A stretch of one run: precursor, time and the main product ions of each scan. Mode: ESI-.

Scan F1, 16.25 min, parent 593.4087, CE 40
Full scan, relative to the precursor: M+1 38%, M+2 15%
162.983 = 9999; 394.028 = 9040; 225.015 = 8893; 241.997 = 8087; 153.090 = 7712; 102.998 = 7238; 494.001 = 7080; 273.001 = 6813; 265.988 = 6247; 120.990 = 6056; 257.000 = 5974; 547.398 = 5882; 274.993 = 5539; 402.980 = 5318; 426.998 = 4765; 121.029 = 4722; 549.547 = 4528; 321.072 = 4376; 423.024 = 4259; 510.995 = 4210; 194.981 = 4060; 425.976 = 3799

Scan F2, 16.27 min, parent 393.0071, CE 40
242.978 = 9999; 264.990 = 8529; 225.001 = 5165; 158.985 = 4533; 362.371 = 4094; 230.180 = 2436; 257.878 = 2295; 276.846 = 1608; 243.006 = 1590; 354.721 = 1555; 359.847 = 829; 202.902 = 779; 345.671 = 726; 177.200 = 674; 327.180 = 627; 148.869 = 625; 167.043 = 622; 311.831 = 622; 352.087 = 583; 349.008 = 580; 156.063 = 573; 320.896 = 525

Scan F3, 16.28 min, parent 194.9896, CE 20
176.941 = 9999; 151.015 = 4311; 148.835 = 2976; 189.083 = 2248; 107.851 = 2156; 141.838 = 1985; 119.049 = 1764; 103.899 = 1678; 182.116 = 1636; 155.816 = 1584; 126.171 = 1567; 136.009 = 1373; 107.988 = 1372; 115.892 = 1372; 122.885 = 1372; 143.845 = 1299; 175.061 = 1200; 152.836 = 980

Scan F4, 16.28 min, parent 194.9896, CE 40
103.018 = 9999; 160.098 = 8334; 169.130 = 3667; 187.204 = 3000; 156.972 = 2678; 101.930 = 2666; 145.839 = 2336; 167.015 = 2333; 172.050 = 2004; 129.987 = 1999; 161.977 = 1720; 131.941 = 1666; 185.965 = 1666

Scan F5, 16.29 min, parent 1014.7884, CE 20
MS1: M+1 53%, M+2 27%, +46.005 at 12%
1014.786 = 9999; 329.250 = 1070; 236.997 = 1001; 915.047 = 998; 715.017 = 993; 653.020 = 870; 532.966 = 828; 331.266 = 744; 332.268 = 723; 955.018 = 668; 896.990 = 662; 920.982 = 646; 216.009 = 586; 799.658 = 586; 577.523 = 578; 660.966 = 572; 994.946 = 558; 783.096 = 556; 996.037 = 548; 477.014 = 542; 644.992 = 530; 769.051 = 510

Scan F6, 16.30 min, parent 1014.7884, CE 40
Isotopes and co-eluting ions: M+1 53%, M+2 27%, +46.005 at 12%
331.262 = 9999; 303.230 = 8227; 1014.787 = 4614; 329.246 = 3845; 292.997 = 3491; 951.320 = 3313; 682.509 = 3276; 257.244 = 3054; 997.014 = 2717; 255.232 = 2502; 924.151 = 2425; 229.194 = 2223; 287.227 = 2141; 282.252 = 2106; 497.006 = 2015; 327.229 = 2009; 124.110 = 1979; 237.011 = 1904; 741.042 = 1855; 522.995 = 1849; 893.006 = 1835; 401.247 = 1794

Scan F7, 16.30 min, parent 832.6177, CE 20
772.639 = 9999; 772.589 = 9525; 281.247 = 2231; 144.986 = 1343; 242.987 = 1252; 773.587 = 1095; 649.993 = 1084; 773.623 = 1040; 693.015 = 828; 337.314 = 802; 504.982 = 758; 771.644 = 719; 574.989 = 687; 373.024 = 678; 438.947 = 636; 495.440 = 616; 456.298 = 598; 283.263 = 597; 618.992 = 589; 751.954 = 572; 536.978 = 558; 403.019 = 484

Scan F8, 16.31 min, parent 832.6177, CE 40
772.641 = 9999; 283.263 = 9330; 281.248 = 8554; 323.297 = 4072; 169.011 = 2385; 290.990 = 2369; 752.989 = 2193; 213.186 = 2021; 284.264 = 2003; 535.026 = 1933; 528.977 = 1931; 314.982 = 1899; 450.003 = 1849; 490.326 = 1797; 543.041 = 1794; 399.028 = 1720; 608.999 = 1678; 624.565 = 1611; 152.995 = 1557; 462.002 = 1521; 456.988 = 1517; 520.004 = 1505

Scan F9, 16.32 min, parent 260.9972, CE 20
200.993 = 9999; 240.985 = 3750; 154.993 = 3559; 100.911 = 953; 167.124 = 922; 215.040 = 864; 167.808 = 540; 236.847 = 454; 187.176 = 448; 144.064 = 445; 212.038 = 445; 137.069 = 413; 194.059 = 413; 247.861 = 381; 134.097 = 350; 184.966 = 350; 200.920 = 350; 183.979 = 319; 157.897 = 318; 145.172 = 304; 113.046 = 288; 150.959 = 286

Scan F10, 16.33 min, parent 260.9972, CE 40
104.059 = 9999; 141.890 = 2457; 233.196 = 1891; 164.816 = 1843; 235.853 = 1603; 175.906 = 1070; 251.944 = 1065; 196.103 = 932; 203.162 = 815; 150.195 = 799; 143.156 = 732; 164.835 = 669; 164.059 = 666; 171.871 = 644; 216.061 = 543; 129.900 = 538; 121.137 = 533; 177.001 = 489; 247.193 = 489; 106.947 = 466; 119.008 = 466; 173.000 = 466

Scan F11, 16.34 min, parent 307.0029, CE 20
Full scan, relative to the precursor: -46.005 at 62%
266.988 = 9999; 226.983 = 7880; 128.998 = 6122; 192.993 = 4589; 190.996 = 2401; 180.002 = 2158; 195.992 = 2145; 206.985 = 1521; 152.991 = 1306; 222.994 = 1119; 294.359 = 763; 239.895 = 601; 163.975 = 597; 185.150 = 538; 284.259 = 537; 301.910 = 537; 297.122 = 485; 211.001 = 419; 278.122 = 405; 255.111 = 359; 123.974 = 332; 228.201 = 328

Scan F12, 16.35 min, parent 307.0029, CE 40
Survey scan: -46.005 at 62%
143.015 = 9999; 190.988 = 7177; 238.042 = 3271; 188.143 = 1092; 220.102 = 1092; 220.066 = 1028; 179.121 = 963; 298.963 = 963; 235.741 = 906; 122.927 = 899; 143.835 = 835; 177.927 = 771; 138.862 = 707; 262.823 = 682; 293.363 = 642; 192.927 = 580; 102.972 = 579; 209.222 = 578; 293.208 = 527; 260.189 = 517; 159.821 = 514; 222.880 = 514

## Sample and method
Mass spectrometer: Agilent 6560 Ion Mobility
Preparation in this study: Cell lysis, methanol protein precipitation, MTBE liquid-liquid extraction with SPLASH LIPIDOMIX; hydrophobic phase analysed by reversed-phase LC-MS (Hypersil GOLD aQ) on Agilent 6560 ion mobility, negative mode.
Sample: run type: pooled QC; method: negative mode, DDA, reversed phase lipidomics; chromatography: Reversed phase; Thermo Hypersil GOLD aQ (100 x 2.1mm,1.9um); material: Kidney
Study: Hypertonic stress promotes intracellular lipid accumulation via glutamine anaplerosis
